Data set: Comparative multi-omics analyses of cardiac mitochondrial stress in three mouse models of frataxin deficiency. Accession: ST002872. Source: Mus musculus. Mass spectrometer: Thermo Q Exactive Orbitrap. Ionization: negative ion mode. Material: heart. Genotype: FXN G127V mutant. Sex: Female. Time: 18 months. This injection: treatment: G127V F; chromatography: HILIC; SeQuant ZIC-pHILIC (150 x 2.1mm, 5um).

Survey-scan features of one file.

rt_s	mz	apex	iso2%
941	385.016	1.5e4	-
943	265.057	6.0e4	-
943	154.928	4.3e4	-
943	347.060	2.3e4	-
943	185.057	1.3e4	-
943	173.035	1.2e4	-
944	119.025	1.8e4	-
944	341.043	1.6e4	-
944	199.097	1.4e4	-
944	429.050	1.2e4	-
945	208.934	3.2e4	-
945	313.186	2.2e4	-
945	230.076	2.1e4	-
945	113.027	1.2e4	-
947	203.057	4.1e4	-
947	235.953	3.0e4	-
947	159.894	1.6e4	-
947	132.057	1.3e4	-
947	146.095	1.2e4	-
948	156.005	5.8e4	-
948	114.936	5.4e4	-
948	177.032	3.1e4	-
948	238.870	2.9e4	-
948	210.931	1.7e4	-
948	135.056	1.6e4	-
948	289.010	1.4e4	-
948	166.062	1.4e4	-
948	250.145	1.2e4	-
949	227.101	8.8e4	-
949	180.041	1.7e4	-
949	309.105	1.6e4	-
949	156.925	1.5e4	-
949	99.028	1.2e4	-
951	172.958	4.1e4	-
951	579.027	2.5e4	-
951	242.873	1.7e4	-
951	89.047	1.3e4	-
952	218.006	3.1e4	-
952	150.001	2.8e4	-
952	303.088	2.7e4	-
952	287.110	2.2e4	-
952	234.872	2.2e4	-
952	239.871	1.7e4	-
953	114.936	5.3e4	-
953	137.987	1.9e4	-
953	149.989	1.6e4	-
953	160.893	1.5e4	-
953	241.217	1.3e4	-
955	240.871	4.3e4	-
955	177.031	3.4e4	-
955	114.030	2.1e4	-
955	105.038	2.1e4	-
955	197.045	1.9e4	-
955	128.031	1.7e4	-
955	156.895	1.6e4	-
955	146.036	1.4e4	-
955	125.061	1.2e4	-
956	237.124	3.1e4	-
956	237.871	2.4e4	-
956	128.040	1.9e4	-
956	128.072	1.6e4	-
956	143.054	1.5e4	-
956	185.057	1.3e4	-
957	192.958	2.0e4	-
957	162.893	2.0e4	-
959	137.072	1.3e4	-
960	174.992	7.1e4	-
960	135.020	2.7e4	-
960	142.996	1.2e4	-
961	129.970	1.3e4	-
963	150.042	2.0e4	-
963	193.050	1.2e4	-
964	132.982	2.4e4	-
964	185.045	1.6e4	-
964	253.093	1.3e4	-
964	312.903	1.1e4	-
965	173.057	1.4e4	-
967	150.001	2.6e4	-
968	168.005	2.1e4	-
968	98.036	1.2e4	-
969	178.051	3.8e4	-
969	109.008	1.7e4	-
969	199.134	1.5e4	-
971	128.039	1.8e4	-
971	108.997	1.6e4	-
971	237.098	1.3e4	-
971	136.048	1.1e4	-
972	195.041	1.6e4	-
972	89.046	1.2e4	-
976	131.082	7.8e4	-
976	80.975	1.7e4	-
976	157.033	1.5e4	-
976	192.103	1.2e4	-
977	150.001	2.7e4	-
977	231.063	2.4e4	-
979	149.024	5.4e4	-
979	141.056	3.0e4	-
979	188.056	2.3e4	-
979	128.040	2.0e4	-
979	119.025	2.0e4	-
979	209.081	1.5e4	-
979	186.041	1.4e4	-
979	198.077	1.2e4	-
980	255.107	1.0e5	-
980	271.081	3.5e4	-
980	337.110	2.7e4	-
980	114.030	1.9e4	-
980	375.066	1.8e4	-
980	159.041	1.2e4	-
980	120.045	1.2e4	-
981	293.063	3.3e4	-
981	177.047	2.2e4	-
981	110.044	1.8e4	-
983	174.102	1.7e4	-
983	129.067	1.2e4	-
984	196.903	3.8e4	-
984	150.001	2.7e4	-
984	121.004	1.3e4	-
985	163.051	2.0e4	-
985	136.015	1.5e4	-
985	174.019	1.2e4	-
985	200.056	1.2e4	-
985	132.057	1.2e4	-
987	117.075	1.9e4	-
987	100.012	1.7e4	-
987	144.981	1.7e4	-
988	166.994	1.3e4	-
989	202.026	3.7e4	-
989	273.883	1.9e4	-
989	192.103	1.3e4	-
991	202.987	2.4e4	-
991	114.030	1.8e4	-
991	260.963	1.7e4	-
991	185.057	1.3e4	-
992	137.892	4.1e4	-
992	134.897	3.1e4	-
992	89.002	1.3e4	-
992	137.072	1.2e4	-
993	115.023	1.9e4	-
993	118.933	1.4e4	-
995	92.034	1.9e4	-
995	176.981	1.3e4	-
996	135.895	1.2e5	-
996	138.056	4.0e4	-
996	127.034	1.2e4	-
998	272.883	8.8e4	-
998	156.925	1.2e4	-
998	161.914	1.2e4	-
999	168.041	1.3e4	-
999	198.918	1.1e4	-
1000	216.854	1.8e4	-
1000	184.938	1.3e4	-
1002	328.925	4.4e4	-
1002	250.948	2.8e4	-
1002	196.895	1.7e4	-
1002	205.035	1.6e4	-
1002	334.969	1.5e4	-
1002	452.939	1.2e4	-
1003	256.991	5.1e4	-
1003	394.906	2.1e4	-
1003	430.872	1.5e4	-
1003	434.928	1.2e4	-
1004	196.984	2.1e4	-
1004	119.025	1.7e4	-
1004	173.057	1.4e4	-
1004	408.891	1.2e4	-
1004	241.035	1.2e4	-
1004	181.014	1.2e4	-
1006	374.961	1.2e4	-
1007	292.958	4.0e4	-
1008	120.035	3.2e4	-
1008	119.024	1.4e4	-
1010	188.035	2.1e4	-
1010	199.097	1.3e4	-
1010	312.903	1.2e4	-
1010	117.024	1.2e4	-
1011	175.040	1.6e4	-
1011	205.025	1.4e4	-
1012	192.911	5.4e4	-
1012	406.902	2.0e4	-
1012	152.072	1.7e4	-
1012	132.057	1.4e4	-
1012	193.035	1.3e4	-
1014	172.025	1.2e4	-
1014	125.047	1.2e4	-
1015	193.062	1.4e4	-
1015	173.035	1.2e4	-
1016	222.028	3.6e4	-
1016	177.032	3.4e4	-
1016	190.051	2.0e4	-
1016	213.026	1.9e4	-
1016	266.089	1.2e4	-
1018	358.943	1.9e4	-
1018	156.001	1.6e4	-
1018	342.966	1.3e4	-
1018	185.057	1.2e4	-
1021	180.017	2.2e4	-
1021	181.050	2.1e4	-
1021	130.061	2.1e4	-
1022	163.040	4.7e4	-
1022	205.072	1.8e4	-
1023	283.028	5.1e4	-
1023	158.939	1.6e4	-
1023	184.938	1.4e4	-
1023	158.950	1.3e4	-
1023	199.134	1.2e4	-
1025	132.900	5.4e4	-
1025	119.025	1.9e4	-
1025	196.910	1.4e4	-
1026	114.934	6.9e4	-
1026	214.981	3.8e4	-
1026	237.098	1.5e4	-
1026	296.984	1.3e4	-
1026	168.041	1.2e4	-
1026	374.961	1.2e4	-
1027	164.998	2.3e4	-
1029	98.967	3.8e4	-
1029	134.897	2.9e4	-
1029	122.061	1.4e4	-
1029	113.027	1.3e4	-
1029	136.991	1.3e4	-
1029	167.071	1.2e4	-
1030	187.010	1.8e4	-
1030	170.082	1.7e4	-
1030	127.076	1.6e4	-
1030	114.030	1.5e4	-
1030	137.072	1.4e4	-
1030	253.093	1.2e4	-
1031	391.021	5.3e4	-
1031	177.019	4.6e4	-
1031	118.927	4.1e4	-
1031	118.030	1.7e4	-
1031	186.041	1.2e4	-
1033	135.045	1.0e5	-
1033	299.007	5.7e4	-
1033	150.001	2.9e4	-
1033	166.994	1.6e4	-
1033	198.932	1.3e4	-
1033	266.089	1.3e4	-
1033	243.062	1.3e4	-
1035	119.025	1.9e4	-
1037	149.061	6.0e4	-
1037	345.015	1.5e4	-
1037	186.077	1.2e4	-
1037	176.981	1.2e4	-
1038	121.031	9.4e4	-
1038	137.003	8.1e4	-
1038	141.023	1.9e4	-
1038	440.946	1.6e4	-
1038	197.057	1.6e4	-
1038	183.066	1.4e4	-
1040	119.947	1.9e4	-
1040	131.054	1.5e4	-
1040	203.046	1.5e4	-
1040	119.031	1.5e4	-
1040	286.974	1.3e4	-
1041	151.040	9.5e4	-
1041	154.026	3.8e4	-
1041	120.045	1.5e4	-
1042	109.029	9.0e4	-
1042	167.035	5.4e4	-
1042	291.027	5.0e4	-
1042	118.969	4.6e4	-
1042	161.024	4.2e4	-
1042	139.040	3.4e4	-
1042	207.009	3.1e4	-
1042	119.039	2.0e4	-
1042	154.023	1.3e4	-
1042	253.093	1.3e4	-
1042	183.041	1.2e4	-
1042	89.046	1.2e4	-
1044	387.026	2.5e4	-
1044	249.061	1.4e4	-
1045	282.958	6.1e4	-
1045	246.981	4.3e4	-
1045	364.960	3.3e4	-
1045	142.996	1.9e4	-
1045	141.011	1.9e4	-
1045	219.007	1.6e4	-
1045	83.014	1.5e4	-
1046	94.030	7.6e4	-
1046	150.056	5.7e4	-
1046	328.984	1.8e4	-
1046	174.019	1.5e4	-
1046	258.913	1.4e4	-
1046	205.035	1.3e4	-
1048	117.056	7.1e4	-
1048	108.045	6.8e4	-
1048	305.023	5.7e4	-
1048	261.017	2.3e4	-
1048	165.056	2.1e4	-
1048	114.030	1.9e4	-
1048	447.034	1.5e4	-
1048	195.030	1.2e4	-
1048	192.103	1.2e4	-
1049	143.991	7.0e4	-
1049	181.009	4.9e4	-
1049	381.009	3.1e4	-
1049	365.031	2.6e4	-
1049	138.028	2.3e4	-
1049	463.012	1.7e4	-
1049	199.097	1.6e4	-
1049	157.033	1.4e4	-
1050	263.035	7.7e4	-
1050	154.051	5.8e4	-
1050	263.012	3.3e4	-
1050	177.034	2.9e4	-
1050	153.056	2.1e4	-
1050	446.964	1.6e4	-
1050	100.986	1.5e4	-
1050	125.061	1.3e4	-
